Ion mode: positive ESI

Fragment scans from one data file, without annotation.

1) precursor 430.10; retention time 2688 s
343.0000	999
344.0000	219
345.0154	34
360.0252	519
361.0531	122
362.0584	36
430.1000	164
